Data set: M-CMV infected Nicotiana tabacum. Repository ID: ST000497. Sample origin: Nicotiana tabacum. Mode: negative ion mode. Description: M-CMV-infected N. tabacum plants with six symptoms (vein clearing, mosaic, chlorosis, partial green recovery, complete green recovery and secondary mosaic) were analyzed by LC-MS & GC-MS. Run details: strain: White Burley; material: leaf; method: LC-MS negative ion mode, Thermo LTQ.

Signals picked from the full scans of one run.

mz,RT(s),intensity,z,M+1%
737.7,363,1.2e3,-,-
455.5,363,1.1e3,-,-
703.6,363,9.9e3,1,62
423.5,363,6.1e3,1,34
924.4,363,5.1e3,-,-
797.5,363,4.3e3,-,-
508.6,363,4.0e3,1,53
343.5,363,2.3e3,-,-
328.6,363,2.0e3,-,-
741.0,363,1.9e3,-,-
441.6,363,1.8e3,-,-
571.4,363,1.4e3,-,-
633.7,363,1.0e3,-,-
506.6,364,6.9e3,-,-
431.5,364,6.4e3,-,-
298.5,364,6.2e3,-,-
549.9,364,5.5e3,1,42
742.8,364,5.2e3,-,-
371.5,364,4.4e3,-,-
242.5,364,4.4e3,-,-
810.6,364,4.3e3,1,60
664.8,364,4.1e3,-,-
412.6,364,2.7e3,-,-
492.7,364,2.6e3,-,-
939.3,364,2.1e3,-,-
796.8,364,1.9e3,-,-
265.3,364,1.9e3,-,-
904.6,364,1.9e3,-,-
933.0,364,1.8e3,-,-
691.0,364,1.6e3,-,-
913.4,364,1.6e3,-,-
783.7,364,1.5e3,-,-
955.6,364,6.6e3,-,-
541.7,364,4.5e3,1,39
504.6,364,2.5e3,-,-
852.3,364,1.9e3,-,-
690.7,364,1.7e3,-,-
970.5,364,1.6e3,-,-
802.7,364,1.4e3,-,-
917.7,364,1.4e3,-,-
222.2,364,1.3e3,-,-
434.6,364,1.1e3,-,-
778.8,365,5.0e3,-,-
190.3,365,3.2e3,-,-
865.7,365,2.8e3,-,-
427.6,365,2.2e3,-,-
623.6,365,2.0e3,-,-
768.8,365,2.0e3,-,-
666.2,365,1.5e3,-,-
411.7,365,7.5e3,-,-
350.7,365,7.1e3,-,-
352.5,365,5.9e3,-,-
353.5,365,4.6e3,-,-
699.6,365,3.1e3,1,64
457.4,365,2.4e3,-,-
921.6,365,1.5e3,-,-
278.5,365,1.1e3,-,-
483.5,365,1.1e3,-,-
765.6,366,6.9e3,-,-
428.1,366,5.9e3,-,-
859.3,366,4.8e3,-,-
956.2,366,4.6e3,-,-
349.6,366,3.8e3,-,-
413.5,366,3.5e3,-,-
426.4,366,3.0e3,-,-
797.7,366,2.7e3,-,-
399.5,366,2.5e3,-,-
672.8,366,1.8e3,-,-
249.3,366,1.7e3,-,-
861.3,366,9.7e3,-,-
505.7,366,5.8e3,-,-
415.4,366,5.5e3,1,40
766.7,366,5.5e3,-,-
341.5,366,4.5e3,-,-
829.8,366,3.9e3,-,-
717.0,366,3.1e3,-,-
389.3,366,2.7e3,-,-
730.9,366,2.5e3,-,-
547.6,366,1.8e3,-,-
538.6,366,1.8e3,-,-
340.8,366,1.6e3,-,-
735.6,366,1.4e3,-,-
182.2,367,2.1e3,-,-
757.6,367,7.5e3,-,-
939.8,367,3.7e3,-,-
826.2,367,3.3e3,-,-
636.9,367,3.3e3,-,-
801.3,367,2.8e3,-,-
823.3,367,2.4e3,-,-
226.3,367,2.2e3,-,-
482.5,367,1.7e3,-,-
267.3,367,1.6e3,-,-
948.8,367,1.5e3,-,-
221.2,367,1.2e3,-,-
759.0,367,7.4e3,-,-
779.6,367,5.9e3,-,-
681.4,367,5.4e3,-,-
845.7,367,3.9e3,-,-
464.2,367,3.7e3,-,-
390.8,367,3.6e3,-,-
391.7,367,2.9e3,-,-
803.7,367,2.8e3,-,-
821.9,367,2.4e3,-,-
228.5,367,1.9e3,-,-
491.4,367,1.9e3,-,-
98.1,367,1.6e3,-,-
489.4,367,1.3e3,-,-
212.0,367,1.2e3,-,-
881.0,367,1.0e3,-,-
613.7,367,1.0e3,-,-
889.3,368,5.9e3,-,-
827.0,368,3.2e3,1,71
452.7,368,2.6e3,-,-
132.3,368,2.0e3,-,-
435.4,368,1.6e3,-,-
555.5,368,1.5e3,-,-
233.3,368,1.5e3,-,-
804.8,368,3.2e3,-,-
160.2,368,2.9e3,-,-
408.8,368,2.8e3,-,-
857.0,368,2.7e3,-,-
174.1,368,2.3e3,-,-
315.6,368,2.3e3,-,-
410.5,368,2.1e3,-,-
713.6,368,1.6e3,-,-
862.3,369,4.1e3,-,-
520.6,369,3.6e3,-,-
780.7,369,3.1e3,-,-
324.6,369,2.7e3,-,-
639.9,369,2.7e3,-,-
794.7,369,1.6e3,-,-
800.6,369,1.5e3,-,-
692.0,369,1.4e3,-,-
651.6,369,1.0e3,-,-
873.1,369,9.4e3,-,-
683.6,369,4.8e3,1,67
656.7,369,4.3e3,-,-
109.0,369,4.1e3,-,-
464.6,369,3.5e3,-,-
722.7,369,3.4e3,-,-
86.1,369,1.3e3,-,-
604.9,369,1.0e3,-,-
816.8,370,5.1e3,-,-
892.5,370,3.5e3,-,-
665.8,370,3.3e3,-,-
655.5,370,3.1e3,-,-
336.5,370,2.1e3,-,-
727.9,370,1.8e3,-,-
930.8,370,1.6e3,-,-
607.7,370,1.4e3,-,-
244.2,370,1.1e3,-,-
106.2,370,6.9e3,-,-
622.8,370,3.2e3,-,-
535.7,370,2.7e3,-,-
357.8,370,2.6e3,-,-
640.9,370,2.3e3,-,-
828.9,370,2.1e3,-,-
393.5,370,1.8e3,-,-
298.4,370,1.8e3,-,-
799.6,370,1.8e3,-,-
496.6,370,1.7e3,-,-
764.6,370,1.4e3,-,-
456.8,370,1.1e3,-,-
708.6,371,5.2e3,-,-
471.6,371,3.7e3,-,-
282.5,371,3.2e3,-,-
823.8,371,2.9e3,-,-
940.6,371,2.1e3,-,-
169.1,371,2.1e3,-,-
729.8,371,2.0e3,-,-
942.0,371,1.8e3,-,-
466.6,371,1.3e3,-,-
493.6,371,1.3e3,-,-
917.0,371,1.3e3,-,-
441.6,371,1.2e3,-,-
611.4,371,1.1e3,-,-
342.2,371,5.2e3,-,-
172.4,371,4.7e3,-,-
886.5,371,4.2e3,-,-
507.5,371,4.0e3,1,54
324.3,371,3.5e3,-,-
776.9,371,3.4e3,-,-
343.2,371,2.9e3,-,-
323.4,371,2.7e3,-,-
641.7,371,2.7e3,-,-
781.6,371,2.4e3,-,-
608.8,371,2.4e3,-,-
914.7,371,2.3e3,-,-
903.6,371,1.8e3,-,-
749.7,371,1.6e3,-,-
609.8,371,1.6e3,-,-
858.3,371,1.4e3,-,-
494.7,371,1.1e3,-,-
721.7,371,9.3e3,-,-
824.8,371,4.3e3,1,60
383.5,371,4.0e3,-,-
797.6,371,3.9e3,1,65
824.3,371,3.1e3,-,-
823.1,371,2.1e3,-,-
907.5,371,1.2e3,-,-
